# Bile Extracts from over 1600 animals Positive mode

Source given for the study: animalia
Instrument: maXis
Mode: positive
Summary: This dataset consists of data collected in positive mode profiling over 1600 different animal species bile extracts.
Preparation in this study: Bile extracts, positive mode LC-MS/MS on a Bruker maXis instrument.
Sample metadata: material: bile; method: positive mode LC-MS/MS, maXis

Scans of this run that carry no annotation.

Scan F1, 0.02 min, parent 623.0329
(623.0318 85)
(559.0223 6)
(558.0184 32)
(541.0082 13)
(540.0062 100)
(478.9913 5)
(477.9901 39)
(475.9905 21)
(457.9803 5)
(455.9868 19)
(415.9716 15)
(413.9755 15)
(395.9651 3)
(393.9710 20)
(373.9634 5)
(353.9562 7)
(352.9466 4)
(351.9613 8)
(331.9528 12)
(329.9581 4)
(309.9524 4)
(291.9419 4)
(290.9260 5)
(289.9438 6)
(287.9469 4)
(274.9340 4)
(269.9378 5)
(125.9953 4)

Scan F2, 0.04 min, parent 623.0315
(623.0325 98)
(559.0167 5)
(558.0162 36)
(541.0073 12)
(540.0067 100)
(494.0078 4)
(478.9833 6)
(477.9899 42)
(475.9929 28)
(457.9807 7)
(455.9884 20)
(415.9734 15)
(413.9756 15)
(395.9621 5)
(393.9669 23)
(373.9658 4)
(353.9541 5)
(352.9423 4)
(351.9596 10)
(349.9685 4)
(331.9510 13)
(329.9607 4)
(290.9312 5)
(289.9444 9)
(287.9474 5)
(269.9375 6)
(245.9406 4)

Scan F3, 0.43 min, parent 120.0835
(120.0832 16)
(117.0566 5)
(105.0521 3)
(104.0524 4)
(103.0574 100)

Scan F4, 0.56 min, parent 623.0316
(623.0323 85)
(559.0223 4)
(558.0172 30)
(541.0069 15)
(540.0057 100)
(478.9856 6)
(477.9882 40)
(475.9920 22)
(457.9864 5)
(455.9875 18)
(415.9734 13)
(413.9753 17)
(393.9702 25)
(373.9588 5)
(353.9585 7)
(351.9594 11)
(333.9507 5)
(331.9545 14)
(329.9635 4)
(311.9446 4)
(309.9539 4)
(291.9388 4)
(290.9275 4)
(289.9419 7)
(287.9510 4)
(269.9417 5)
(245.9348 3)
(125.9940 5)

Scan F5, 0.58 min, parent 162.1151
(162.1124 22)
(160.1382 5)
(160.1012 27)
(159.0593 9)
(156.0403 5)
(134.0945 9)
(120.0830 100)
(104.0522 5)
(103.0478 20)
(98.0933 5)
(96.0470 5)
(95.0585 9)

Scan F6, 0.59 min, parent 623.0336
(623.0324 100)
(559.0111 4)
(558.0159 35)
(541.0085 14)
(540.0054 100)
(478.9840 6)
(477.9900 41)
(475.9948 25)
(457.9843 7)
(455.9866 24)
(415.9740 15)
(413.9759 15)
(393.9699 21)
(373.9593 4)
(353.9583 4)
(352.9471 4)
(351.9623 11)
(333.9453 4)
(331.9540 12)
(329.9594 4)
(311.9485 4)
(291.9408 7)
(290.9281 6)
(289.9444 11)
(274.9314 4)
(267.9471 4)
(247.9326 4)
(125.9969 4)

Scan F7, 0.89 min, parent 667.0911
(623.0350 20)
(622.0368 100)
(621.9461 16)
(541.1459 5)
(540.0118 6)
(476.0011 11)
(382.1570 5)
(343.0130 5)
(340.1681 5)
(251.0910 5)
(237.0793 5)
(231.1061 5)
(217.0978 5)
(185.0896 5)
(119.0380 5)

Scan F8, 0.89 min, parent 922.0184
(922.0201 100)
(789.9886 7)
(778.3872 8)
(628.1053 8)
(621.9348 6)
(553.1219 5)
(536.0391 6)
(507.1179 6)
(318.1460 5)
(301.1390 6)

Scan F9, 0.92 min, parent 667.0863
(624.0464 7)
(623.0290 23)
(622.0241 100)
(619.2450 5)
(558.0051 8)
(539.9868 12)
(477.9829 7)
(457.1755 5)
(434.0144 5)
(366.1754 5)
(323.1577 5)
(290.9301 5)
(244.1282 5)
(225.0918 7)
(166.0517 6)

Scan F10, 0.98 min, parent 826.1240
(624.0429 4)
(623.9777 5)
(623.0235 24)
(622.0343 100)
(621.9116 8)
(621.1712 3)
(539.9871 10)
(518.4628 4)
(457.6761 4)
(401.1411 4)
(205.0968 8)
(189.0776 9)
(188.0718 66)
(170.0586 3)
(132.0855 3)

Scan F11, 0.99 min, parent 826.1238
(624.0584 3)
(623.9216 2)
(623.0305 18)
(622.9654 2)
(622.0301 100)
(621.8299 3)
(621.7596 2)
(615.0073 2)
(540.0237 4)
(206.1043 5)
(205.1010 12)
(189.0651 2)
(188.0731 53)
(159.0988 3)
(147.0630 2)
(146.0637 3)

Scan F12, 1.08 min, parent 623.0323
(623.0331 100)
(559.0173 4)
(558.0166 37)
(541.0086 15)
(540.0059 100)
(478.9867 4)
(477.9890 44)
(475.9921 27)
(457.9870 7)
(455.9877 26)
(415.9726 16)
(413.9770 17)
(395.9684 6)
(393.9711 23)
(391.9816 4)
(373.9652 5)
(353.9536 5)
(351.9581 10)
(333.9537 5)
(331.9529 15)
(329.9560 5)
(311.9460 4)
(309.9528 4)
(290.9281 5)
(289.9454 10)
(287.9485 7)
(269.9396 5)
(204.9758 5)

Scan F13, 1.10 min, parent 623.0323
(623.0309 92)
(559.0237 5)
(558.0161 34)
(541.0124 12)
(540.0070 100)
(494.0076 4)
(478.9880 5)
(477.9893 43)
(475.9936 28)
(457.9796 7)
(455.9869 23)
(415.9735 16)
(413.9760 16)
(395.9660 6)
(393.9688 26)
(391.9775 4)
(373.9621 5)
(353.9542 5)
(351.9597 10)
(349.9620 4)
(331.9547 14)
(329.9594 4)
(309.9494 4)
(291.9431 4)
(290.9320 5)
(289.9418 7)
(269.9369 4)
(125.9947 4)

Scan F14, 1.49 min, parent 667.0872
(624.0613 9)
(623.0308 20)
(622.0281 100)
(540.9986 11)
(540.0066 12)
(539.9377 6)
(457.0938 6)
(331.9522 6)
(275.1230 5)
(120.0540 5)

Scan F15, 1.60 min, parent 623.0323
(623.0323 89)
(559.0214 5)
(558.0166 35)
(541.0153 15)
(540.0052 100)
(478.9896 6)
(477.9890 38)
(475.9941 24)
(457.9805 6)
(455.9881 22)
(415.9709 14)
(413.9753 15)
(395.9691 4)
(393.9715 26)
(373.9634 7)
(353.9564 4)
(351.9608 11)
(333.9513 5)
(331.9526 17)
(329.9553 6)
(311.9445 4)
(309.9476 4)
(291.9425 5)
(290.9290 6)
(289.9444 7)
(269.9406 5)
(204.9771 5)
(125.9945 5)

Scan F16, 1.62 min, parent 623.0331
(623.0335 93)
(559.0219 4)
(558.0180 32)
(541.0090 12)
(540.0071 100)
(478.9826 6)
(477.9890 39)
(475.9940 28)
(457.9798 7)
(455.9893 20)
(415.9700 15)
(413.9761 14)
(395.9653 5)
(393.9701 23)
(373.9663 4)
(353.9525 5)
(351.9612 10)
(349.9647 4)
(333.9494 4)
(331.9550 12)
(329.9564 4)
(309.9543 4)
(291.9422 3)
(290.9310 4)
(289.9441 7)
(287.9478 4)
(269.9371 4)
(247.9328 4)

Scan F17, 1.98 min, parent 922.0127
(922.0164 100)
(546.0156 6)
(301.1340 13)
(296.9323 5)

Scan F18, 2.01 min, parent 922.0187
(922.0078 100)
(790.0026 6)
(614.9728 6)
(380.1640 5)
(301.1362 17)

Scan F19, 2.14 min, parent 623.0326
(623.0318 88)
(559.0222 5)
(558.0175 35)
(541.0087 12)
(540.0056 100)
(478.9866 6)
(477.9886 42)
(475.9957 24)
(457.9846 6)
(455.9875 22)
(415.9751 14)
(413.9765 17)
(395.9627 5)
(393.9700 23)
(373.9656 5)
(353.9547 5)
(352.9456 5)
(351.9594 9)
(333.9518 4)
(331.9540 10)
(311.9451 4)
(291.9407 5)
(290.9280 5)
(289.9432 8)
(287.9454 5)
(269.9390 5)
(248.9808 4)
(247.9346 4)

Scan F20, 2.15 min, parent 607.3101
(361.1609 5)
(346.1826 7)
(345.1762 83)
(345.1115 5)
(328.1523 19)
(328.1183 5)
(327.1642 16)
(283.1335 6)
(263.1475 8)
(248.1283 18)
(244.1326 8)
(242.1586 4)
(236.1266 5)
(235.1449 12)
(231.1037 21)
(230.1158 33)
(227.1300 5)
(227.0828 6)
(226.1200 100)
(214.0920 5)
(213.0874 6)
(201.1184 4)
(198.1268 10)
(198.1088 10)
(147.0125 4)
(136.0779 31)
(129.1074 7)
(115.0925 9)

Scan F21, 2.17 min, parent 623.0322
(623.0331 88)
(558.0157 29)
(541.0102 10)
(540.0067 100)
(478.9845 5)
(477.9900 41)
(475.9936 21)
(457.9797 7)
(455.9880 19)
(416.9610 4)
(415.9723 15)
(413.9759 14)
(395.9649 4)
(393.9679 24)
(373.9615 5)
(353.9571 4)
(351.9613 9)
(333.9483 5)
(331.9533 13)
(329.9571 4)
(309.9540 3)
(291.9405 4)
(290.9289 4)
(289.9434 7)
(287.9471 4)
(269.9387 5)
(245.9389 4)
(125.9931 4)

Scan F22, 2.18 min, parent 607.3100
(508.2267 6)
(346.1842 19)
(345.1745 89)
(345.1179 15)
(328.1483 14)
(327.1646 18)
(283.1239 6)
(263.1404 8)
(249.1204 6)
(248.1246 33)
(244.1261 16)
(241.0885 10)
(235.1405 26)
(231.0966 28)
(230.1132 36)
(228.1274 5)
(227.1289 16)
(226.1206 100)
(213.0819 10)
(199.1291 8)
(198.1254 50)
(173.1283 5)
(157.0554 7)
(136.0796 25)
(136.0545 9)
(120.0750 6)
(115.0903 21)
(115.0604 5)

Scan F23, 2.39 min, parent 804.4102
(804.4089 100)
(661.3619 8)
(548.2762 12)
(548.2347 7)
(543.2874 7)
(514.2282 6)
(480.1854 6)
(443.2105 8)
(442.2256 25)
(434.2221 21)
(402.1547 6)
(372.1877 11)
(371.1888 34)
(371.1345 7)
(365.1833 13)
(363.1801 28)
(287.1170 6)
(262.1452 18)
(258.1204 6)
(257.1475 16)
(244.1307 8)
(240.1034 6)
(239.1413 25)
(239.0786 6)
(228.1370 34)
(186.0881 7)
(158.0865 6)
(147.1176 10)

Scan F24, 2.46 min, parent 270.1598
(270.1592 100)
(268.1425 12)
(254.1250 4)
(244.1921 4)
(239.0508 4)
(237.2166 3)
(228.1162 4)
(227.1006 3)
(227.0697 3)
(222.1489 4)
(214.0723 3)
(202.0514 3)
(200.0619 4)
(187.0833 4)
(176.0951 3)
(171.1314 5)
(169.0943 4)
(157.0661 6)
(153.0643 5)
(145.0844 4)
(129.1012 4)
(124.0830 4)
(120.0853 4)
(119.0518 4)

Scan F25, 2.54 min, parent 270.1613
(270.1619 100)
(268.1411 13)
(268.0970 2)
(253.1163 4)
(252.0536 2)
(242.1364 2)
(227.1052 3)
(226.1369 2)
(226.0918 3)
(204.0234 2)
(195.0933 2)
(189.1083 2)
(130.0547 2)
(100.0856 2)
(99.0963 2)

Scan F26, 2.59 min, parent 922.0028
(922.0012 93)
(918.4376 5)
(764.0352 5)
(617.1710 6)
(565.9680 5)
(553.1265 6)
(510.2470 6)
(474.2214 5)
(433.2292 6)
(390.2172 7)
(343.1989 11)
(327.0511 5)
(317.1921 6)
(314.0883 5)
(302.0813 8)
(301.0752 100)
(274.0912 7)
(269.1615 5)
(255.1548 6)
(253.1196 5)
(245.0775 8)
(231.1044 5)
(229.1227 6)
(186.0636 6)
(184.0768 5)
(138.0528 6)

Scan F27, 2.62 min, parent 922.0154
(922.0198 72)
(790.0007 4)
(736.2542 5)
(691.2944 4)
(685.2208 4)
(581.1679 4)
(529.1938 4)
(472.2981 4)
(445.2169 5)
(360.0904 4)
(302.0731 14)
(301.1389 5)
(301.0730 100)
(286.1534 4)
(281.0636 4)
(260.1312 6)
(227.1083 6)
(226.0221 5)
(220.1480 4)
(217.1371 6)
(204.0893 6)

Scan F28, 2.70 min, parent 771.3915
(771.3815 13)
(658.3004 6)
(573.2732 3)
(572.2756 27)
(571.2690 64)
(571.1740 6)
(557.2676 10)
(454.1878 4)
(444.1806 5)
(444.1429 6)
(442.2130 4)
(358.1386 16)
(357.1381 100)
(357.0486 4)
(355.1818 3)
(340.1257 3)
(339.1235 13)
(330.1649 7)
(311.1377 6)
(260.0929 4)
(245.1142 4)
(244.1345 4)
(242.1166 11)
(242.0931 5)
(216.1376 3)
(215.1389 43)
(213.0898 5)
(155.0837 7)

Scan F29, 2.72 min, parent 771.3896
(771.3915 11)
(658.3205 3)
(573.2809 5)
(572.2742 14)
(571.2758 52)
(571.1655 3)
(557.2568 6)
(553.2571 3)
(539.2493 3)
(472.2047 3)
(445.1684 2)
(444.1742 6)
(359.1434 6)
(358.1378 14)
(357.1388 100)
(340.1317 3)
(339.1270 10)
(330.1689 7)
(311.1398 3)
(242.1139 12)
(216.1427 4)
(215.1409 43)
(213.0891 4)
(201.1283 4)
(173.1333 3)
(167.0870 2)
(157.0967 3)
(155.0835 10)

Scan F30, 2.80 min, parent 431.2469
(429.1756 11)
(372.1399 12)
(326.1485 11)
(301.1174 11)
(261.1357 29)
(229.1465 12)
(229.1178 27)
(228.1349 9)
(215.1381 26)
(213.1079 11)
(202.1262 10)
(201.1261 63)
(199.1845 11)
(184.0736 14)
(183.1500 13)
(183.1126 16)
(181.0610 10)
(172.1104 10)
(171.1129 28)
(159.1202 13)
(159.0749 13)
(158.1126 13)
(148.0578 16)
(143.1218 100)
(130.0554 11)
(120.0656 10)
(115.0887 10)
(102.0546 13)

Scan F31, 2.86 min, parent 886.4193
(886.4178 10)
(672.2650 12)
(659.3130 6)
(658.2850 13)
(654.2706 5)
(627.2706 7)
(573.2888 6)
(572.2797 27)
(571.2699 96)
(553.2699 5)
(470.2395 5)
(445.1755 10)
(444.1691 22)
(426.1648 8)
(359.1301 6)
(358.1458 20)
(357.1374 100)
(339.1248 9)
(330.1640 9)
(329.1445 8)
(298.1486 5)
(242.1225 10)
(229.1166 8)
(224.1049 8)
(215.1429 45)
(213.0897 8)
(201.1250 8)
(155.0857 6)

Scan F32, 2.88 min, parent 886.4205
(886.4149 9)
(672.2822 9)
(658.3076 15)
(654.2687 7)
(573.2753 5)
(572.2762 29)
(571.2720 90)
(571.1973 18)
(539.2495 6)
(444.1690 27)
(426.1643 6)
(358.1311 15)
(357.1383 100)
(340.1351 6)
(339.1427 9)
(330.1556 14)
(329.1503 7)
(316.1467 5)
(298.1391 5)
(288.1541 6)
(242.1119 20)
(229.1194 9)
(224.1054 6)
(216.1443 9)
(215.1412 45)
(201.1228 5)
(185.0995 6)
(155.0846 5)

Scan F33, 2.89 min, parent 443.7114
(359.1326 7)
(358.1465 13)
(357.1382 33)
(339.1273 7)
(339.0940 9)
(329.1468 7)
(316.1369 7)
(283.1035 9)
(243.1403 10)
(242.1163 15)
(229.1549 12)
(229.1228 19)
(217.1233 7)
(216.1465 8)
(215.1396 56)
(202.1229 12)
(201.1238 100)
(197.1307 14)
(187.1069 14)
(185.0983 10)
(173.0878 9)
(159.0876 8)
(156.0987 9)
(155.1228 6)
(155.0861 16)
(147.1118 8)
(136.0756 7)
(127.0851 7)

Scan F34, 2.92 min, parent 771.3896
(771.3791 9)
(753.3733 6)
(572.2731 24)
(572.2283 5)
(571.2695 67)
(557.2236 6)
(539.2421 5)
(444.1725 8)
(426.1631 7)
(358.1439 16)
(357.1417 100)
(357.0524 8)
(339.1213 6)
(330.1711 9)
(330.1461 7)
(274.0866 10)
(244.1196 6)
(243.1326 5)
(242.1101 24)
(231.0993 7)
(229.1288 8)
(224.1001 6)
(217.0781 7)
(215.1413 44)
(215.1072 7)
(201.1241 5)
(167.0872 6)
(155.0842 6)

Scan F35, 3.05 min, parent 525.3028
(523.2924 28)
(455.2198 14)
(454.2280 21)
(440.2577 13)
(440.2365 12)
(424.2285 13)
(423.2275 46)
(423.1927 25)
(326.1658 14)
(294.1750 21)
(273.1541 41)
(258.1406 10)
(257.1240 14)
(256.1270 100)
(235.1102 16)
(229.1209 15)
(227.1749 22)
(215.1385 13)
(213.0840 10)
(212.1368 11)
(201.1247 15)
(200.1883 12)
(199.1820 51)
(197.1305 19)
(195.1125 13)
(176.1035 12)
(169.1387 16)
(120.0839 14)

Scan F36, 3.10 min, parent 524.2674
(440.2479 11)
(423.2216 12)
(306.1416 32)
(294.1730 18)
(273.1571 15)
(256.1274 28)
(246.1239 11)
(215.1440 13)
(213.0915 12)
(212.1125 10)
(211.1461 9)
(209.0920 12)
(205.0986 32)
(201.1212 40)
(199.1793 14)
(197.1212 14)
(195.0892 11)
(185.0914 14)
(185.0584 9)
(182.0575 9)
(177.1044 20)
(174.1366 12)
(173.1308 100)
(159.0823 34)
(136.0781 10)
(129.1046 11)
(120.0834 54)
(114.0655 14)

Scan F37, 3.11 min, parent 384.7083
(359.2100 13)
(358.2058 42)
(341.1751 11)
(325.1845 54)
(280.1290 14)
(253.0991 19)
(247.0990 13)
(245.1529 12)
(244.1647 100)
(231.1021 12)
(226.1512 22)
(225.1047 17)
(223.1043 11)
(217.0720 13)
(215.1368 13)
(213.0777 15)
(211.1434 45)
(187.0943 17)
(184.1115 14)
(183.1510 55)
(173.0952 37)
(156.0756 15)
(155.0802 37)
(147.1153 18)
(141.1047 14)
(129.1012 21)
(120.0840 11)
(110.0789 24)

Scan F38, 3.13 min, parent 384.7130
(358.2099 25)
(353.1742 9)
(341.1820 19)
(325.1842 26)
(313.1878 8)
(253.0929 9)
(245.1655 25)
(244.1648 100)
(244.1061 10)
(226.1559 13)
(212.1076 11)
(211.1448 40)
(209.0885 9)
(201.1260 9)
(197.1004 8)
(184.1575 9)
(184.1056 15)
(183.1507 53)
(183.1124 10)
(183.0768 8)
(173.0949 50)
(156.0664 10)
(155.0825 45)
(147.1147 23)
(129.1098 11)
(129.0686 8)
(110.0702 21)
(102.0537 13)

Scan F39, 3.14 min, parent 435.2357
(396.2286 16)
(358.1937 16)
(325.1857 30)
(325.1536 14)
(284.1228 14)
(253.1277 14)
(245.0789 18)
(244.1618 29)
(235.1246 19)
(231.0956 37)
(226.1583 27)
(217.0840 25)
(211.1438 15)
(203.1045 100)
(201.1245 15)
(197.1138 15)
(187.1111 23)
(185.0817 14)
(183.1494 27)
(183.1168 18)
(171.1133 17)
(168.0690 16)
(159.0810 18)
(156.0764 17)
(140.0711 25)
(130.0526 13)
(120.0845 19)
(102.0607 14)

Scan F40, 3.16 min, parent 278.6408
(272.1667 11)
(251.1511 35)
(244.1693 13)
(234.1208 12)
(233.1364 13)
(227.1104 58)
(223.1611 17)
(215.1410 25)
(209.0962 14)
(204.0540 8)
(201.0853 8)
(197.1306 8)
(190.1290 12)
(189.0878 17)
(181.1073 15)
(178.1368 13)
(171.0812 16)
(154.0554 16)
(149.0191 15)
(147.1156 8)
(144.1066 16)
(138.0673 10)
(129.1072 15)
(126.0555 10)
(120.0887 8)
(111.0766 21)
(110.0742 100)
(107.0633 8)

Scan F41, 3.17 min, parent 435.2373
(396.2242 13)
(358.2114 11)
(341.1776 8)
(325.1837 20)
(313.1767 8)
(245.0744 9)
(244.1663 43)
(244.1345 17)
(233.1661 9)
(231.0956 50)
(215.1421 9)
(212.1512 8)
(211.1406 14)
(203.1047 100)
(187.1097 8)
(187.0723 7)
(185.0952 26)
(183.1502 15)
(173.0938 9)
(169.1030 9)
(159.0803 9)
(155.0864 7)
(147.1118 9)
(140.0728 18)
(129.1073 9)
(120.0831 17)
(110.0765 7)
(102.0582 10)

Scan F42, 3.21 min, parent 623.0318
(623.0323 91)
(559.0175 4)
(558.0153 32)
(541.0121 10)
(540.0071 100)
(478.9869 3)
(477.9916 39)
(475.9908 24)
(457.9839 6)
(455.9880 20)
(415.9708 14)
(413.9780 14)
(395.9616 4)
(393.9704 25)
(373.9612 4)
(354.9381 4)
(353.9561 5)
(352.9452 4)
(351.9594 9)
(333.9534 4)
(331.9540 11)
(311.9506 4)
(291.9355 4)
(290.9303 3)
(289.9415 7)
(287.9449 4)
(269.9388 4)
(204.9774 3)

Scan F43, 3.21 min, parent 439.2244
(424.1450 10)
(408.1219 17)
(396.1554 23)
(378.1449 10)
(356.1503 17)
(354.1783 8)
(352.2068 9)
(352.1814 9)
(284.1152 19)
(283.1052 100)
(268.0847 10)
(267.1048 15)
(255.1121 46)
(249.1060 10)
(244.1234 8)
(235.1196 13)
(227.1028 36)
(221.1015 15)
(216.1482 9)
(215.1396 85)
(213.1096 9)
(199.1100 15)
(184.0726 12)
(171.1145 8)
(143.1207 39)
(129.1050 12)
(120.0829 8)
(110.0751 38)

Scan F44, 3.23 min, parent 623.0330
(623.0334 90)
(559.0247 5)
(558.0173 34)
(541.0120 14)
(540.0060 100)
(478.9874 7)
(477.9895 41)
(475.9943 24)
(457.9832 6)
(456.9943 3)
(455.9872 18)
(415.9742 14)
(413.9775 14)
(395.9673 5)
(393.9704 24)
(373.9572 4)
(353.9531 4)
(352.9468 5)
(351.9582 8)
(333.9479 5)
(331.9519 14)
(329.9591 4)
(311.9419 3)
(291.9383 5)
(290.9266 4)
(289.9436 8)
(287.9479 5)
(269.9393 4)

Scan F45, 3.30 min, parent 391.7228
(372.2122 18)
(355.1853 11)
(335.1481 18)
(327.1833 12)
(325.1773 22)
(259.1845 20)
(258.1791 100)
(258.1267 16)
(244.1612 12)
(226.1557 15)
(211.1437 47)
(201.1220 35)
(184.1578 14)
(183.1486 37)
(183.0775 17)
(173.0937 35)
(161.1321 34)
(159.0769 25)
(157.1049 11)
(156.0821 16)
(155.0846 27)
(144.1054 15)
(143.1179 13)
(136.0790 17)
(122.0702 12)
(120.0844 22)
(110.0742 29)
(102.0615 35)

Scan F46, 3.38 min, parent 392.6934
(340.1992 14)
(296.1809 11)
(258.1803 18)
(251.1579 13)
(249.1273 12)
(239.1006 10)
(235.1183 11)
(229.1210 28)
(227.1170 65)
(226.1171 11)
(217.0813 20)
(209.1014 11)
(207.0866 10)
(203.1032 14)
(202.1286 20)
(201.1242 100)
(189.0941 21)
(184.0986 10)
(183.1463 20)
(177.1043 12)
(156.1062 22)
(156.0797 34)
(147.0808 12)
(136.0774 21)
(130.0549 17)
(120.0856 28)
(110.0739 19)
(102.0592 19)

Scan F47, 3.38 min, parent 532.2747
(532.2753 100)
(475.2491 11)
(370.1270 11)
(340.1351 12)
(300.1586 10)
(256.1157 13)
(253.1311 13)
(249.1106 11)
(246.1280 13)
(243.1366 14)
(230.1131 12)
(229.1120 13)
(217.1189 17)
(215.1370 16)
(213.1615 12)
(213.0953 13)
(209.1018 14)
(202.0807 13)
(201.1227 20)
(197.1338 21)
(183.1405 10)
(159.0791 19)
(157.1357 23)
(155.0842 13)
(136.0812 20)
(130.0685 15)
(129.1055 11)
(128.1105 12)

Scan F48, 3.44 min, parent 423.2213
(328.1172 10)
(327.1297 9)
(256.1287 11)
(253.1626 14)
(247.1176 13)
(223.1102 32)
(215.1429 10)
(215.1077 9)
(213.0925 24)
(212.0609 10)
(201.1221 24)
(184.0732 11)
(182.0665 9)
(174.1382 10)
(173.1309 100)
(171.0911 12)
(166.0641 14)
(161.1308 13)
(159.0944 9)
(156.0823 16)
(147.1188 12)
(144.0841 13)
(143.1216 14)
(130.0645 11)
(129.1060 22)
(121.0791 12)
(120.0844 95)
(110.0778 27)

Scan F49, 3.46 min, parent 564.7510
(417.1361 11)
(403.1858 11)
(395.1808 23)
(330.2048 16)
(326.2115 12)
(305.1431 16)
(304.1529 45)
(287.1354 12)
(286.1143 14)
(268.1282 12)
(245.1187 10)
(244.1313 18)
(215.1375 32)
(211.1275 12)
(209.1060 100)
(207.1031 19)
(203.0931 12)
(199.1094 55)
(192.0771 40)
(181.1090 28)
(171.1176 30)
(171.0841 17)
(166.0629 12)
(166.0465 12)
(159.0900 17)
(129.1057 17)
(120.0813 14)
(110.0754 46)

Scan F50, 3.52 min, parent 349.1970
(332.6969 8)
(329.1497 8)
(270.1896 11)
(270.1439 8)
(269.1600 38)
(258.1909 8)
(254.1780 8)
(253.1501 11)
(251.1460 12)
(244.1265 8)
(242.0780 10)
(229.1676 10)
(227.1167 10)
(217.1048 7)
(202.1323 10)
(201.1250 85)
(185.0882 11)
(184.1163 12)
(173.1305 35)
(173.1113 11)
(159.0772 9)
(157.0750 16)
(156.0793 100)
(155.1243 8)
(148.0793 9)
(129.1093 17)
(120.0878 9)
(110.0745 47)

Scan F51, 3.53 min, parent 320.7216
(288.1837 5)
(284.0932 4)
(259.0783 4)
(256.1056 4)
(245.1715 18)
(244.1649 100)
(227.1393 10)
(227.1122 7)
(226.1578 17)
(211.1383 4)
(207.1290 4)
(202.0886 4)
(199.1851 7)
(199.1476 5)
(185.1662 14)
(174.0613 4)
(171.1148 5)
(171.0993 4)
(147.1162 28)
(144.1156 6)
(143.1177 29)
(130.0885 5)
(130.0702 7)
(129.1031 5)
(120.0872 6)
(110.0762 16)
(101.1110 4)
(99.0965 4)
